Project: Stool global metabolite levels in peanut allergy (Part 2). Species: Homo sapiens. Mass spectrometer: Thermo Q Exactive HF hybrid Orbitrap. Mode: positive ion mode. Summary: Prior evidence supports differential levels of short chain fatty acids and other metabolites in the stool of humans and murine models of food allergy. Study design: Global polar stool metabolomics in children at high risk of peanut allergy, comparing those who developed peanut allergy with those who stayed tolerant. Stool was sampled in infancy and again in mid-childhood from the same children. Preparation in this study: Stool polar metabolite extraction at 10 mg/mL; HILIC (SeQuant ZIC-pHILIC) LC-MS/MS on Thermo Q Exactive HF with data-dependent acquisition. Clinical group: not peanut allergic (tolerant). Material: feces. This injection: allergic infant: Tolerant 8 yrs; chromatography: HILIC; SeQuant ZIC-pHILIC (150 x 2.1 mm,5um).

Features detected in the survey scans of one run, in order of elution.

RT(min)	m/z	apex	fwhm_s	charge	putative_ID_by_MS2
6.15	209.065	9.8e5	15	-
6.15	144.077	7.3e5	16	-
6.17	160.133	1.1e7	21	1
6.17	221.122	1.3e6	28	-
6.17	257.113	8.4e5	19	-
6.17	300.156	7.9e5	26	-
6.24	128.071	1.4e6	29	-
6.24	185.092	8.7e5	46	-
6.24	188.038	7.0e5	25	-
6.26	220.119	2.8e7	32	-
6.26	180.102	4.8e6	26	-
6.26	229.118	1.9e6	17	1
6.26	212.113	1.2e6	15	-
6.26	217.069	6.9e5	15	-
6.28	229.097	4.4e6	23	-
6.28	300.155	9.0e5	41	1
6.28	151.062	7.7e5	15	-
6.28	226.108	7.2e5	31	1
6.33	167.045	1.5e7	20	1
6.33	142.061	7.2e5	21	-
6.42	172.097	1.0e7	31	1
6.45	231.113	5.6e6	21	1	Tetrahydroharman-3-carboxylic acid, C13H14N2O2 [M+H]+
6.45	136.062	4.5e6	15	1
6.47	230.048	9.6e6	12	1
6.47	226.129	2.6e6	16	1	C8H20NO6+
6.47	144.066	2.3e6	17	-
6.47	231.084	2.0e6	18	1
6.47	164.092	1.7e6	23	1
6.47	204.123	1.4e6	19	1
6.47	214.108	1.1e6	36	1
6.49	212.103	2.8e6	19	1
6.49	131.071	1.3e6	16	-
6.52	218.085	2.7e6	14	-
6.52	219.134	1.0e6	27	-
6.56	148.097	9.4e6	18	1
6.56	242.102	6.4e6	16	1
6.56	132.066	2.5e6	33	-
6.56	200.103	7.5e5	17	-
6.58	192.066	7.5e5	16	-
6.63	208.118	3.9e6	22	1
6.63	215.103	3.0e6	21	1	C9H15N2O4+
6.63	154.087	2.7e6	18	-	C8H12NO2+
6.63	171.077	2.6e6	18	1
6.63	168.066	9.1e5	36	-
6.63	74.061	7.3e5	11	-
6.66	166.073	4.3e7	18	1
6.66	176.128	1.1e7	24	1
6.66	240.087	5.5e6	12	1
6.68	197.092	1.2e6	20	1	C9H13N2O3+
6.71	180.123	2.6e7	11	1
6.71	182.081	1.8e6	25	1
6.71	203.103	1.6e6	21	-
6.71	173.092	1.1e6	21	-
6.73	194.085	2.7e6	10	1
6.73	189.087	9.4e5	16	-
6.75	100.076	1.6e6	13	-
6.77	146.081	1.6e7	18	1
6.77	257.150	3.7e6	17	-	C12H21N2O4+
6.79	235.181	7.1e5	8	-
6.81	143.082	6.6e6	14	1
6.86	146.118	1.8e7	18	1
6.92	167.092	1.4e6	8	1
6.94	144.102	1.5e8	20	1
6.94	98.097	4.6e6	15	-
6.94	188.074	1.4e6	14	-
6.94	214.108	1.2e6	17	-
6.94	217.118	8.8e5	10	-
6.97	235.181	7.6e5	17	-
6.97	114.055	7.2e5	22	-
6.98	162.076	4.8e6	21	-	C6H12NO4+
6.98	144.133	7.0e5	12	-
7.01	141.066	1.2e8	20	1
7.01	129.105	1.0e6	15	-
7.01	217.119	9.5e5	22	-
7.01	158.093	9.3e5	20	-
7.01	318.192	7.4e5	25	-
7.03	174.112	2.7e7	17	1
7.03	166.086	1.6e7	17	-
7.05	120.081	9.2e5	13	-
7.07	164.074	1.6e7	17	1
7.09	188.128	6.4e6	37	-
7.09	192.123	1.1e6	47	-
7.14	137.046	4.0e7	19	1
7.14	114.067	7.3e5	13	-
7.19	230.102	1.3e6	17	1
7.19	286.140	9.9e5	37	1
7.21	174.076	4.9e7	22	1
7.21	151.043	1.2e7	22	1
7.21	133.032	3.2e6	19	-
7.21	230.103	1.3e6	23	1
7.21	159.028	1.2e6	15	-
7.23	212.095	8.2e6	82	-	C7H18NO4S+
7.23	204.123	4.2e6	15	1
7.23	183.077	2.5e6	19	1
7.23	156.066	1.8e6	23	-
7.23	196.059	7.0e5	16	-
7.25	218.103	1.4e6	26	-	C9H16NO5+
7.25	286.141	1.1e6	13	1
7.32	199.072	1.8e6	19	1
7.32	171.077	9.5e5	21	-
7.32	235.180	9.3e5	79	-
7.32	104.071	7.8e5	25	-
7.32	155.045	7.7e5	16	-
7.32	240.123	7.1e5	23	-
7.34	238.155	9.4e5	14	-	C12H20N3O2+
7.41	210.134	2.4e6	14	1
7.47	176.092	8.6e6	21	-
7.47	182.068	5.0e6	17	-	C6H8N5O2+
7.47	80.050	4.8e6	263	-
7.52	119.017	7.8e6	16	1
7.55	137.027	6.6e7	17	1
7.55	140.071	1.4e7	18	1
7.55	158.081	4.8e6	26	1
7.55	217.097	1.1e6	14	-
7.55	194.082	7.5e5	24	-
7.57	186.077	1.9e7	21	1
7.57	190.108	2.2e6	35	1
7.57	238.129	1.4e6	22	1	C9H20NO6+
7.60	206.103	8.2e7	14	1
7.60	188.092	4.3e7	14	1
7.60	222.134	2.7e6	13	1	C9H20NO5+
7.60	86.097	2.5e6	17	-
7.60	228.085	1.9e6	11	-
7.60	178.108	1.4e6	17	1	C7H16NO4+
7.60	142.087	1.2e6	8	-
7.60	220.118	1.2e6	44	-
7.60	256.138	1.0e6	8	-	C9H22NO7+
7.60	233.149	7.1e5	36	-
7.63	132.102	5.8e7	20	1
7.63	186.087	4.1e7	13	1
7.63	144.102	2.4e7	20	1
7.63	139.119	1.7e7	19	-
7.63	200.103	1.4e7	11	1
7.63	168.066	4.3e6	11	1
7.63	275.197	9.4e5	19	1	C13H27N2O4+
7.65	198.088	1.4e7	10	1
7.65	275.196	9.5e5	19	1	C13H27N2O4+
7.69	230.114	1.2e7	10	1	C9H16N3O4+
7.69	162.113	9.8e6	15	1
7.69	169.097	4.3e6	19	1
7.69	215.103	2.3e6	16	1	C9H15N2O4+
7.69	261.094	1.5e6	12	1
7.69	294.119	1.0e6	15	-	N-Acetylmuramic Acid, C11H19NO8 [M+H]+
7.69	294.117	9.6e5	16	-	N-Acetylmuramic Acid, C11H19NO8 [M+H]+
7.69	239.113	7.4e5	18	-
7.69	267.133	7.2e5	13	1
7.71	160.097	4.4e6	14	-
7.73	146.081	3.0e6	19	1
7.73	256.139	1.5e6	13	1	C9H22NO7+
7.73	148.043	1.2e6	11	-
7.76	226.107	1.4e7	13	1	C11H16NO4+
7.76	261.095	2.0e6	21	1
7.76	130.051	8.4e5	10	-
7.76	130.112	8.3e5	7	-
7.79	141.066	9.8e6	11	1
7.79	190.050	2.7e6	12	1
7.79	137.046	2.3e6	18	-
7.84	208.060	2.0e8	14	1	C10H10NO4+
7.84	162.076	4.5e7	16	1
7.84	162.055	2.1e7	12	1
7.84	230.042	9.0e6	11	1
7.84	269.089	1.2e6	20	1
7.84	269.087	1.1e6	14	1
7.84	258.205	9.0e5	21	-	C14H28NO3+
7.84	258.207	8.6e5	21	-	C14H28NO3+
7.87	173.092	2.2e7	15	1
7.87	184.097	6.9e6	17	1
7.87	130.113	3.6e6	6	1
7.87	158.082	9.5e5	16	-
7.87	339.157	7.1e5	21	-
7.91	130.086	8.6e8	20	1
7.91	84.081	2.4e7	20	1
7.91	85.085	9.0e5	7	-
7.91	339.154	8.0e5	23	-
7.91	208.118	7.7e5	17	-
7.91	259.164	7.3e5	15	1
7.94	130.113	4.1e6	14	1
7.94	130.059	3.9e6	12	1
7.94	131.084	2.0e6	18	-
7.94	220.119	1.3e6	21	1
7.94	174.096	7.0e5	15	-
7.96	244.117	7.0e5	26	-
7.96	259.166	7.0e5	13	1
7.99	159.077	1.3e6	20	1
7.99	130.102	9.0e5	9	-
8.01	204.088	7.9e5	17	-
8.04	139.119	2.2e7	14	-
8.04	189.087	1.1e7	11	1	Aceglutamide, C7H12N2O4 [M+H]+
8.06	86.097	2.7e6	15	1
8.06	130.060	2.1e6	9	-
8.06	92.111	1.9e6	12	-
8.06	200.092	1.6e6	14	1
8.06	187.108	1.2e6	12	-
8.06	118.063	9.9e5	6	-
8.09	295.139	9.3e5	18	-
8.09	139.050	8.7e5	5	-
8.09	198.076	7.6e5	19	-
8.12	295.141	7.8e5	18	-
8.19	118.087	4.7e8	18	1
8.22	72.082	4.1e6	17	1
8.22	139.051	3.3e6	9	1
8.22	119.084	9.4e5	14	-
8.22	304.182	8.2e5	15	1
8.22	133.032	7.3e5	15	-
8.25	150.058	2.0e7	16	1
8.25	161.092	1.7e7	16	1
8.25	285.170	1.8e6	15	1
8.25	256.117	7.2e5	13	-
8.27	88.076	2.2e7	16	1
8.27	156.072	1.7e7	15	-
8.27	303.180	1.4e7	15	1	C15H27O6+
8.27	182.082	5.8e6	15	1
8.27	203.143	4.8e6	12	1	C14H19O+
8.27	267.159	2.9e6	15	-	C15H23O4+
8.27	115.076	2.2e6	15	-
8.27	285.169	1.8e6	15	1
8.27	159.117	1.4e6	15	-
8.27	221.154	1.2e6	15	1
8.27	119.086	8.2e5	12	-
8.29	303.155	7.7e6	16	1
8.29	118.064	2.1e6	10	1
8.29	222.134	1.0e6	18	-
8.29	221.153	9.0e5	20	1
8.37	170.081	1.2e7	20	1
8.37	184.061	2.2e6	14	1	C8H10NO4+
8.37	168.066	1.5e6	13	1
8.37	196.072	9.5e5	12	-
8.37	187.037	8.7e5	13	-
8.41	230.114	2.1e7	21	1
8.44	277.090	4.8e6	17	1
8.44	203.140	3.0e6	13	1
8.44	272.134	1.2e6	11	-	C9H22NO8+
8.46	244.082	2.6e6	10	1
8.49	260.150	8.1e6	14	1	C12H22NO5+
8.49	243.123	4.1e6	13	1	C12H19O5+
8.51	218.103	2.6e6	15	1	C9H16NO5+
8.51	225.112	1.1e6	13	1
8.51	179.107	6.9e5	13	-
8.53	154.050	1.1e7	17	1
8.55	204.087	2.1e6	15	1
8.58	256.119	3.0e6	13	1	C12H18NO5+
8.58	222.098	2.1e6	15	1
8.58	191.103	9.0e5	19	-
8.58	180.087	8.9e5	11	-
8.60	148.097	6.0e6	28	1
8.60	198.077	2.9e6	18	1
8.60	114.092	8.4e5	63	-
8.62	261.181	3.6e6	12	1
8.62	187.108	1.8e6	15	1
8.62	208.118	9.4e5	17	-
8.65	216.098	4.6e6	14	1
8.67	190.083	2.3e6	17	1
8.67	204.135	1.1e6	11	1
8.69	188.092	3.0e7	17	1
8.69	235.181	9.8e5	54	-	C14H23N2O+
8.69	270.098	8.7e5	15	-
8.71	162.113	1.8e7	17	1
8.71	206.103	2.8e6	39	-
8.71	173.056	1.3e6	13	-
8.71	194.103	1.0e6	17	-	C7H16NO5+
8.74	212.094	2.9e7	19	1
8.74	256.129	7.8e6	13	1
8.74	258.181	7.0e5	15	1
8.76	127.051	2.7e7	15	1
8.76	324.128	8.2e5	20	1
8.78	234.097	1.3e6	16	1	C9H16NO6+
8.78	174.077	7.9e5	16	-
8.81	176.092	4.7e7	15	1
8.81	184.061	7.5e6	20	1
8.81	190.108	3.9e6	17	1
8.81	234.098	1.3e6	15	1	C9H16NO6+
8.81	324.130	7.2e5	21	1
8.84	177.087	1.3e7	13	1
8.84	216.087	2.8e6	16	1
8.86	160.097	3.4e7	17	1	C7H14NO3+
8.86	174.113	2.6e6	16	1
8.86	203.103	1.8e6	16	1
8.91	104.071	7.3e6	16	1
8.91	245.161	1.9e6	16	1	C10H21N4O3+
8.93	245.161	2.2e6	13	1	C10H21N4O3+
8.93	202.108	2.1e6	11	1	C9H16NO4+
8.93	130.059	1.1e6	10	-
8.93	130.114	8.7e5	7	-
8.96	230.102	2.7e7	17	1
8.96	164.092	8.1e6	13	1
8.96	189.124	2.7e6	14	1
8.96	180.069	1.2e6	11	-
8.96	222.134	8.2e5	12	-
8.96	135.102	7.0e5	52	-
9.00	168.066	5.2e6	15	1
9.02	130.087	2.7e8	19	1
9.02	84.081	9.4e6	18	1
9.02	95.025	7.1e5	12	-
9.02	242.103	6.9e5	15	1
9.06	113.035	1.2e7	15	1
9.06	130.059	1.3e6	7	1
9.09	130.114	1.1e6	11	1
9.12	130.060	1.2e6	10	1
9.14	118.087	6.9e7	17	1
9.14	124.100	1.5e7	15	-
9.14	72.082	3.8e6	17	1
9.16	316.139	9.9e5	14	1	C14H22NO7+
9.19	218.102	8.8e7	14	1
9.19	246.109	1.5e6	12	1
9.19	146.082	9.6e5	14	-	C6H12NO3+
9.21	217.155	4.2e6	12	1
9.21	274.091	8.3e5	16	1
9.23	200.092	1.8e6	22	1
9.23	274.093	8.4e5	15	-
9.27	70.066	7.5e5	5	-
9.29	134.081	4.6e6	14	1
9.29	194.103	1.9e6	11	-
9.29	235.180	1.1e6	31	-
9.29	224.113	9.5e5	12	-
9.32	442.270	1.1e7	30	-	C25H36N3O4+
9.32	182.093	1.0e6	18	-
9.34	116.048	7.5e5	4	-
9.34	234.098	7.0e5	18	1
9.36	121.081	1.4e6	14	-
9.39	148.097	9.4e6	15	1
9.39	203.139	9.3e6	15	1
9.39	224.092	4.9e6	12	1
9.41	116.071	1.8e8	18	1
9.41	122.085	8.0e7	15	-
9.41	70.066	2.2e6	15	1
9.41	443.272	1.4e6	35	1
9.43	146.118	4.7e7	15	1	C7H16NO2+
9.43	156.077	8.4e6	16	1
9.43	202.071	2.7e6	12	1
9.48	220.118	1.0e6	15	1
9.48	275.073	8.5e5	22	1
9.48	270.119	8.3e5	18	1
9.50	189.124	9.3e6	14	1
9.50	275.074	8.8e5	17	1
9.52	158.093	2.3e7	15	1
9.52	170.093	4.2e6	12	1
9.52	176.128	3.0e6	11	1	C8H18NO3+
9.52	196.061	1.0e6	11	-
9.52	210.077	7.3e5	11	-
9.55	162.076	2.8e6	12	1
9.57	182.081	7.6e6	12	1
9.57	178.108	3.9e6	12	1	C7H16NO4+
9.60	272.113	1.8e7	12	1	C12H18NO6+
9.60	160.097	8.5e6	19	-
9.60	192.109	5.7e6	12	-
9.60	143.082	1.3e6	13	1
9.60	235.181	9.5e5	30	-
9.60	206.103	8.5e5	16	1
9.60	218.139	8.1e5	11	1
9.64	104.071	8.3e6	15	1
9.66	256.082	3.6e7	17	1
9.68	164.092	9.7e6	13	1
9.68	124.040	7.3e6	13	-
9.68	305.133	7.0e5	19	-
9.70	146.081	1.3e8	16	1
9.70	174.076	1.4e7	13	1
9.70	100.076	4.3e6	13	1
9.70	128.071	8.7e5	16	-
9.75	235.180	8.8e5	30	-
9.77	88.076	3.1e6	12	-
9.77	204.087	2.4e6	13	1
9.77	247.166	1.7e6	16	1	C11H23N2O4+
9.79	134.081	5.6e7	15	1
9.79	190.144	6.0e6	11	1
9.81	190.108	1.5e7	13	1	C8H16NO4+
9.84	163.071	2.1e6	13	1
9.84	218.114	1.1e6	13	1
9.89	148.097	1.2e7	15	1
9.89	260.114	2.7e6	16	1
9.89	146.148	7.6e5	9	-
9.91	162.112	2.2e7	16	1	C7H16NO3+
9.91	260.112	2.8e6	14	1
9.91	160.169	2.0e6	4	1
9.91	220.118	8.9e5	18	1
9.93	146.085	2.4e6	6	1
9.93	146.149	2.3e6	8	1
9.93	159.114	9.5e5	13	-
9.96	160.133	7.1e8	16	1	C8H18NO2+
9.96	233.113	3.2e7	15	1	C9H17N2O5+
9.96	231.145	1.5e6	21	-
9.96	161.131	1.5e6	13	1
9.96	219.135	8.1e5	15	-
9.99	146.118	5.4e8	15	1
9.99	160.171	2.5e6	9	1
9.99	347.093	9.4e5	49	-
10.01	162.076	8.8e6	13	1
10.01	147.115	9.5e5	15	-
10.01	495.299	6.9e5	12	-	C28H39N4O4+
10.04	231.146	1.8e6	10	1
10.06	166.053	3.2e6	13	-
10.06	146.150	1.9e6	10	1
10.06	172.067	1.4e6	15	-
10.08	174.076	1.6e7	14	1
10.11	175.108	2.9e6	17	1
10.13	201.087	8.8e6	17	1
10.13	206.139	2.4e6	12	1	C9H20NO4+
10.13	272.113	1.3e6	17	1	C12H18NO6+
10.13	248.123	1.0e6	11	1
10.13	248.125	8.6e5	12	1
10.19	192.087	3.4e6	17	-
